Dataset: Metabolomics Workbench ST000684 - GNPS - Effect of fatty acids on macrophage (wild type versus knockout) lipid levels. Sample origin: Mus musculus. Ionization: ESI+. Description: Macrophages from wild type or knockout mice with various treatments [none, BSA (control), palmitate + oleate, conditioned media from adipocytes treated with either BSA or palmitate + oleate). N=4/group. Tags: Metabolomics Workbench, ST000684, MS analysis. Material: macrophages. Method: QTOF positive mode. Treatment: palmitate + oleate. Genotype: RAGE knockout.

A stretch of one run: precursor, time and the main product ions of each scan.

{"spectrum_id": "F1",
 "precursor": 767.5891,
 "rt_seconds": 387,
 "productMz": [184.0734,339.2904,340.2932,625.5183,626.5215],
 "int": [4,8,7,11,100]}

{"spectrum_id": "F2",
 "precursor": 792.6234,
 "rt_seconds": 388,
 "productMz": [184.0732,607.5583,651.5336,734.5706],
 "int": [8,14,100,27]}

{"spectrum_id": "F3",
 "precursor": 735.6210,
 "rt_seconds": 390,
 "productMz": [86.0975,124.9996,184.0724,184.9612,185.0746,497.3425,733.2266],
 "int": [4,10,100,7,41,6,17]}

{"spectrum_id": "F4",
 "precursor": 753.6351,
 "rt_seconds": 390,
 "productMz": [184.0728,185.0761,186.0780,187.0787,367.2731,387.2835,388.2860,390.2947,478.3280,551.5024,570.5225,584.5121,612.5169,613.5180,625.4130,694.5190,713.5311,734.5732,735.5502,735.5784,750.6213,753.6309],
 "int": [10,5,5,1,1,1,1,1,4,1,1,2,1,6,1,1,1,3,1,1,2,100]}

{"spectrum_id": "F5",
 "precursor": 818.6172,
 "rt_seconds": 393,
 "productMz": [184.0739,760.5885,818.6141],
 "int": [19,100,62]}

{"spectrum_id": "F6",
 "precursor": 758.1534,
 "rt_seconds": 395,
 "productMz": [184.0734,185.0786,329.3308,617.5715],
 "int": [93,9,5,100]}

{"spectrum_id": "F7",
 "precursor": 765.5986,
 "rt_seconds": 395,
 "productMz": [184.0725,185.0760,186.0780,187.0808,579.5338,580.5359,624.5203,624.5723,625.5189,765.5999],
 "int": [7,4,5,2,1,13,1,1,11,100]}

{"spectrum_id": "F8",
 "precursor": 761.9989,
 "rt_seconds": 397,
 "productMz": [124.9997,184.0724,185.0751,186.0770,759.1575],
 "int": [9,100,40,11,4]}

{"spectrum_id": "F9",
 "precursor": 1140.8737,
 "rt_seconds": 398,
 "productMz": [184.0715,760.5872,761.5886,762.5742,772.5267,786.6087],
 "int": [10,100,43,8,4,10]}

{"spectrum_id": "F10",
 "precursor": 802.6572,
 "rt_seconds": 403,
 "productMz": [184.0728,385.2725,386.2755,387.2766,417.2971,418.2983,577.5184,578.5216,603.5200,603.5412,661.5670,701.5296,802.6524],
 "int": [14,1,2,1,1,1,4,14,1,1,3,1,100]}

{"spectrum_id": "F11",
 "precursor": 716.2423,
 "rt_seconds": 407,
 "productMz": [184.0724,337.2727,575.5012,575.5463,577.5155,601.5347,699.5901],
 "int": [19,5,100,9,7,7,4]}

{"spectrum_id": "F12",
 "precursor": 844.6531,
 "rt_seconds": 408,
 "productMz": [184.0730,703.5693,786.6021,844.6486],
 "int": [12,5,100,34]}

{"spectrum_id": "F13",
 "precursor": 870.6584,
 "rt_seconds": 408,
 "productMz": [184.0730,787.6018,812.6170,870.6592],
 "int": [13,4,48,100]}

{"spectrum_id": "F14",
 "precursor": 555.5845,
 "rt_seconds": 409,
 "productMz": [265.2718,280.3213,281.3220,283.2821,519.5557,537.5668],
 "int": [35,30,5,5,9,100]}

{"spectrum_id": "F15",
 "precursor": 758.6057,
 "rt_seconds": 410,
 "productMz": [184.0732,603.5345,617.5460,758.5979],
 "int": [19,19,3,100]}

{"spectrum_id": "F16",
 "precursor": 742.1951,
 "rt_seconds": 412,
 "productMz": [363.2860,364.2885,379.2840,380.3155,537.4993,537.5317,559.4764,600.5204,601.5172,601.5823,627.5283,683.4968],
 "int": [25,9,7,9,4,15,6,7,91,8,9,100]}

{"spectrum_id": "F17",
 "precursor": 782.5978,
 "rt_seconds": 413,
 "productMz": [184.0732,341.3068,457.1993,627.5344,641.5508,723.4956,739.4708],
 "int": [80,5,7,56,100,8,6]}

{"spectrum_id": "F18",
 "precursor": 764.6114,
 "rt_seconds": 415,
 "productMz": [184.0732,185.0760,361.2739,378.2771,387.2897,404.2923,510.2973,579.5334,623.5370,746.5466],
 "int": [26,5,17,42,100,12,7,49,47,5]}

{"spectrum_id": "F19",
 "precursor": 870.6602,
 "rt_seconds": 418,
 "productMz": [184.0730,684.6064,685.6041,812.6121,870.6559],
 "int": [11,1,5,23,100]}

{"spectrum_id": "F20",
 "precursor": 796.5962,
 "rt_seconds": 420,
 "productMz": [184.0742,653.5503,654.5556,655.5596,737.5378],
 "int": [22,9,13,100,6]}

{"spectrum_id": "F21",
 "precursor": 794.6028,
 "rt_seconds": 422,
 "productMz": [184.0734,589.5557,611.5407,653.5504,735.5303,794.5958],
 "int": [6,3,2,45,13,100]}

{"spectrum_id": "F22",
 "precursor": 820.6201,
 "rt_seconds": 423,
 "productMz": [184.0733,679.5692,762.6015,820.6301],
 "int": [18,8,100,67]}

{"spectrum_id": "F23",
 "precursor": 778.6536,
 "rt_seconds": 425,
 "productMz": [184.0727,364.2606,385.2737,386.2776,387.2809,389.3051,390.2779,392.2922,393.2962,394.2981,415.3208,512.3124,637.5525,760.5598,778.6611],
 "int": [12,14,26,48,33,100,51,17,25,13,36,8,68,10,13]}

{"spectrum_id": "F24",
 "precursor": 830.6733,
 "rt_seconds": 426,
 "productMz": [184.0726,772.6215,830.6738],
 "int": [12,100,34]}

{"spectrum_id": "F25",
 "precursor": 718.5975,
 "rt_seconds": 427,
 "productMz": [329.3264,339.2892,380.3137,577.5179,603.5344,718.5895],
 "int": [5,23,12,86,6,100]}

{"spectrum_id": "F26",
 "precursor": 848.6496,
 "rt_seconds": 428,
 "productMz": [184.0733,789.6238,790.6235,848.6585],
 "int": [16,9,73,100]}

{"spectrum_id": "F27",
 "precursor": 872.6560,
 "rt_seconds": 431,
 "productMz": [184.0737,814.6340,872.6625],
 "int": [15,100,77]}

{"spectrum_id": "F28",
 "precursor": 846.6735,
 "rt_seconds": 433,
 "productMz": [184.0731,788.6166,846.6694],
 "int": [10,100,29]}

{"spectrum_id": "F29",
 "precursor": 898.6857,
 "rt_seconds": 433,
 "productMz": [184.0730,811.6694,815.6332,838.5242,840.6377,840.6718,898.6877],
 "int": [11,12,1,1,1,1,100]}

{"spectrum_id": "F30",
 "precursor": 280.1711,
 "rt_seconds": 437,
 "productMz": [121.0282,149.0235,150.0267,205.0856,206.0886],
 "int": [5,100,95,6,16]}

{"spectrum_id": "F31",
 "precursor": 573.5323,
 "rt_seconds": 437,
 "productMz": [285.2401,299.2886,300.2917,314.2780,328.3246,500.4458,538.5182,556.5298,573.5381],
 "int": [10,9,2,11,13,15,47,3,100]}

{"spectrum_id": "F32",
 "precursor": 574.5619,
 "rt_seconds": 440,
 "productMz": [149.0234,205.0863,279.1586,285.2421,329.3285,501.4528,539.5226,557.5321],
 "int": [28,19,44,42,57,13,100,8]}

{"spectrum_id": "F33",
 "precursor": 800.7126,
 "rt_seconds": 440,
 "productMz": [184.0733,185.0763,782.6617,798.1079],
 "int": [100,27,12,6]}

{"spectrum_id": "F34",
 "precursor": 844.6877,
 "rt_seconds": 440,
 "productMz": [184.0719,459.2137,659.6081,703.5655,741.4752,784.5162,785.5524,786.6060,801.5427],
 "int": [10,4,4,15,21,100,10,84,9]}

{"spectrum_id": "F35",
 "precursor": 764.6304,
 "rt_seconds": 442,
 "productMz": [184.0734,264.2683,579.5319,623.6082],
 "int": [27,6,53,100]}

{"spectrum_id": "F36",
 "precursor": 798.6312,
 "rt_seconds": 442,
 "productMz": [184.0729,391.2837,655.5645,656.5671,657.5703,780.6829,798.6268],
 "int": [13,4,2,4,31,2,100]}

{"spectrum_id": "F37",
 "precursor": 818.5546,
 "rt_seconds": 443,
 "productMz": [184.0735,633.5827,677.5499,759.5027,760.5834,775.5135,775.5380],
 "int": [22,40,18,4,100,7,5]}

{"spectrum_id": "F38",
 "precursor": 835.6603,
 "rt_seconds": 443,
 "productMz": [184.0736,652.5939,748.6208,776.5922,835.6657],
 "int": [1,11,6,19,100]}

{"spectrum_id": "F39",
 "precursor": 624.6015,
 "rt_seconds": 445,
 "productMz": [59.0626,101.1089,264.2665,295.2229,368.2750,507.5293,524.5437,525.5255,525.5581,548.5304,557.5443,575.5280,589.5172,606.5628,607.5051,607.5222,622.5983,624.5992],
 "int": [12,1,2,1,1,1,1,1,1,2,1,1,2,2,1,1,2,100]}

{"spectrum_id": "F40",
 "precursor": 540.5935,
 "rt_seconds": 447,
 "productMz": [247.2460,256.2635,265.2542,268.3003,272.3188,284.3546,286.3116,302.3643,505.4977,522.5189,522.5848,523.4668,523.5076,540.5962],
 "int": [1,4,1,18,5,13,3,2,1,1,28,1,16,100]}
